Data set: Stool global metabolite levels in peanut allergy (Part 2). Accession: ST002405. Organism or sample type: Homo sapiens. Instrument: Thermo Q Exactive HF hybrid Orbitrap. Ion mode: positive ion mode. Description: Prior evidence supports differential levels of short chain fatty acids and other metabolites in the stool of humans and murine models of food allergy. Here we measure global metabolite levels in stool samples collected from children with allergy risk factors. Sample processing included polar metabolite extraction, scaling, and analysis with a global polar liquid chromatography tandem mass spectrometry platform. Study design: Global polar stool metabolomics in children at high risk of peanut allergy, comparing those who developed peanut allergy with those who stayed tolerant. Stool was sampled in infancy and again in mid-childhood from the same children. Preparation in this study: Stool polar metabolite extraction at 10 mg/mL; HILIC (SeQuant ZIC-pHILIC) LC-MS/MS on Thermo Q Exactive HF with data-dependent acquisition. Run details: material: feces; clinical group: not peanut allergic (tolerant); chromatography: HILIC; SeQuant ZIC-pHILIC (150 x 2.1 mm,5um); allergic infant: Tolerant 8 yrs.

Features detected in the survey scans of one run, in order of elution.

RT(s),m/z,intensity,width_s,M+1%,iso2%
1231,163.1333,2.8e5,335,-,-
1231,214.0914,1.3e5,29,-,-
1234,202.9220,1.2e5,31,-,-
1234,130.0868,1.1e5,13,6,-
1235,186.9443,2.6e5,79,-,-
1237,127.0983,2.0e5,22,-,-
1237,166.0648,1.3e5,65,-,-
1239,122.0067,2.4e5,54,-,-
1242,130.0979,3.6e5,32,-,-
1244,132.1023,1.6e5,114,-,-
1244,202.9218,1.2e5,13,-,-
1250,74.0972,1.7e5,155,-,-
1254,127.0983,1.5e5,15,3,6
1259,180.0448,1.3e5,14,-,-
1259,191.1182,1.1e5,14,-,-
1260,137.9843,1.8e5,10,-,-
1260,130.0868,1.0e5,15,-,-
1262,213.0986,1.8e5,21,-,-
1264,213.0986,1.9e5,40,-,-
1269,186.9444,2.0e5,87,-,-
1269,130.0981,1.0e5,16,-,-
1273,130.0869,1.1e5,21,-,-
1281,122.0068,2.7e5,57,-,-
1281,137.9843,2.3e5,26,-,-
1281,180.0448,1.3e5,17,-,-
1281,202.9221,1.1e5,38,-,-
1281,125.0384,1.0e5,14,-,-
1286,125.0384,1.0e5,13,-,-
1288,120.9727,2.7e5,188,-,-
1293,188.1760,1.9e5,17,-,-
1293,180.0449,1.2e5,8,-,-
1298,137.9842,2.1e5,37,-,-
1298,125.0384,1.0e5,7,-,-
1301,152.1285,3.1e5,191,-,-
1310,202.9216,1.1e5,26,-,-
1314,118.0867,2.0e5,92,-,-
1314,213.0987,1.9e5,37,-,-
1314,169.0976,1.1e5,22,-,-
1314,141.0513,9.9e4,37,-,-
1319,146.9807,2.5e5,125,-,-
1319,234.0761,1.6e5,71,-,-
1319,180.0448,1.2e5,29,-,-
1323,188.1761,1.6e5,23,-,-
1333,122.0068,2.4e5,22,11,-
1333,118.0868,1.9e5,37,-,-
1333,137.9843,1.9e5,5,-,-
1333,188.1762,1.2e5,17,-,-
1338,169.0977,1.0e5,27,-,-
1350,122.0068,2.5e5,53,7,-
1350,186.9445,1.8e5,98,-,-
1350,188.1760,1.0e5,16,-,-
1352,202.9221,1.0e5,17,-,-
1353,234.0776,1.8e5,76,-,-
1357,236.1842,1.8e5,169,-,-
1359,180.0449,1.5e5,33,-,-
1360,188.1763,1.1e5,21,-,-
1364,137.9843,2.1e5,36,-,-
1364,202.9220,1.2e5,17,-,-
1366,213.0987,2.3e5,64,-,-
1368,125.0384,1.1e5,19,-,-
1369,145.0847,1.0e5,66,-,-
1374,234.0771,1.8e5,53,-,-
1381,214.0911,1.1e5,55,-,-
1382,314.2116,1.8e5,90,-,-
1382,132.1023,1.6e5,99,-,-
1389,213.0988,2.6e5,30,-,-
1392,130.0980,9.9e4,4,-,-
1394,118.0981,1.1e5,25,-,-
1395,166.0647,1.0e5,9,-,-
1397,137.9842,1.8e5,9,-,-
1400,122.0068,2.3e5,75,7,-
1403,236.1837,2.0e5,207,-,-
1403,202.9221,1.1e5,17,-,-
1404,141.0513,1.0e5,29,-,-
1413,214.0914,1.1e5,35,-,-
1414,234.0772,1.9e5,82,-,-
1414,180.0448,1.5e5,20,8,-
1415,130.0980,2.3e5,27,-,-
1426,143.0400,1.1e5,20,-,-
1427,146.9808,1.8e5,58,-,-
1427,132.1024,1.5e5,32,-,-
1429,213.0987,2.4e5,44,-,-
1429,125.0384,1.1e5,72,-,-
1441,130.0980,1.0e5,7,-,-
1444,202.9221,1.2e5,35,-,-
1448,180.0448,1.4e5,21,-,-
1450,97.9919,5.1e5,489,-,-
1452,137.9843,1.9e5,79,-,-
1453,125.0384,1.2e5,40,-,-
1454,180.0449,1.2e5,25,-,-
1455,236.1841,1.8e5,58,-,-
1457,120.9727,1.9e5,48,6,-
1461,143.0401,1.3e5,36,-,-
1461,214.0906,1.1e5,34,-,-
1462,234.0774,2.0e5,66,-,-
1462,132.1024,1.6e5,19,-,-
1463,236.1835,1.7e5,73,-,-
1465,186.9444,1.8e5,35,-,-
1465,166.0650,1.0e5,93,-,-
1468,214.0914,1.1e5,32,-,-
1470,213.0987,2.3e5,40,-,-
1476,314.2105,2.4e5,107,-,-
1476,214.0902,1.2e5,87,-,-
1477,122.0068,2.3e5,38,-,-
1477,118.0868,1.8e5,138,-,-
1477,132.1024,1.5e5,17,-,-
1477,124.0416,1.1e5,15,-,-
1479,213.0987,2.3e5,8,-,-
1479,141.0513,1.1e5,67,-,-
1479,214.0913,9.9e4,116,-,-
1485,180.0449,1.1e5,19,8,-
1485,202.9221,1.0e5,31,-,-
1486,213.0988,2.3e5,18,-,-
1486,234.0777,2.1e5,22,-,-
1486,120.9728,1.8e5,73,-,-
1486,186.9445,1.5e5,22,-,-
1489,144.0813,2.3e5,19,-,-
1489,314.2116,1.8e5,11,-,-
1491,186.9444,1.6e5,9,-,-
1502,186.9445,1.5e5,23,-,-
1504,103.1048,1.0e5,9,12,-
1505,143.0400,1.2e5,31,-,-
1507,213.0988,2.2e5,14,-,-
1507,146.9808,1.5e5,16,-,-
1507,314.2117,1.4e5,50,-,-
1508,234.0772,2.4e5,28,-,-
1513,180.0449,1.0e5,9,-,-
1514,144.0812,1.5e5,11,-,-
1517,137.9843,1.6e5,25,-,-
1519,234.0775,3.0e5,29,-,-
1519,186.9445,1.2e5,11,-,-
1519,234.9168,1.0e5,24,-,-
1522,146.9808,1.8e5,20,-,-
1523,180.0448,1.0e5,11,-,-
1528,137.9843,1.4e5,6,-,-
1530,143.0401,1.3e5,8,-,-
1531,186.9443,1.1e5,12,-,-
1532,213.0987,2.0e5,38,-,-
1537,186.9444,1.1e5,14,-,-
1540,103.1044,9.9e4,14,-,-
1543,163.1333,2.4e5,37,6,-
1544,171.1131,1.7e5,57,-,-
1545,132.1024,1.3e5,13,-,-
1545,143.0401,1.1e5,13,-,-
1547,180.0879,1.0e5,10,-,-
1556,213.0988,1.5e5,28,-,-
1559,236.1841,1.9e5,85,-,-
1559,120.9728,1.4e5,16,-,-
1560,186.9446,1.1e5,20,-,-
1563,118.0868,1.6e5,116,-,-
1568,213.0984,1.5e5,18,-,-
1569,146.9807,1.5e5,24,-,-
1569,132.1024,1.3e5,19,-,-
1570,163.0618,1.9e5,38,-,-
1570,105.0428,1.6e5,46,-,-
1573,180.0883,3.3e5,44,-,-
1573,163.1332,2.3e5,133,7,-
1573,137.9842,1.7e5,55,-,-
1574,234.9169,1.8e5,47,-,-
1574,132.1023,1.2e5,13,-,-
1583,106.9721,3.7e5,26,-,-
1583,234.9185,1.8e5,53,-,-
1586,122.0068,2.2e5,42,8,10
1586,152.1285,2.1e5,6,-,-
1587,234.0774,3.5e5,98,-,-
1587,116.0823,1.7e5,23,-,-
1588,146.9808,1.3e5,41,-,-
1593,163.0619,1.7e5,10,-,-
1598,122.0069,1.6e5,5,-,-
1599,213.0987,1.5e5,36,-,-
1602,163.0619,1.0e5,8,-,-
1607,213.0986,2.0e5,23,-,-
1607,137.9843,1.8e5,12,-,-
1608,132.1025,1.2e5,12,-,-
1611,180.0884,1.3e5,14,-,-
1611,314.2117,1.3e5,24,-,-
1611,163.0620,1.0e5,13,-,-
1612,152.1285,2.7e5,33,-,-
1616,171.1132,1.8e5,102,-,-
1616,186.9445,1.3e5,24,-,-
1618,122.0068,1.8e5,37,-,-
1619,180.0449,1.1e5,28,-,-
1620,314.2094,1.8e5,48,-,-
1620,143.0400,1.7e5,50,-,-
1620,146.9809,1.2e5,12,-,-
1621,120.9728,1.4e5,46,-,-
1623,236.1842,2.0e5,71,4,-
1623,214.0910,1.2e5,50,-,-
1626,213.0987,2.1e5,37,10,-
1626,146.9808,1.2e5,5,-,-
1628,132.1023,1.4e5,51,-,-
1633,314.2116,1.4e5,22,-,-
1633,146.9808,1.3e5,33,-,-
1637,119.0401,1.4e5,54,-,-
1637,132.1024,1.2e5,28,-,-
1638,184.9205,1.1e5,13,-,-
1642,86.9093,4.4e5,21,-,-
1643,213.0989,1.3e5,20,-,-
1647,236.1840,2.3e5,43,-,-
1650,137.9807,1.5e5,31,-,-
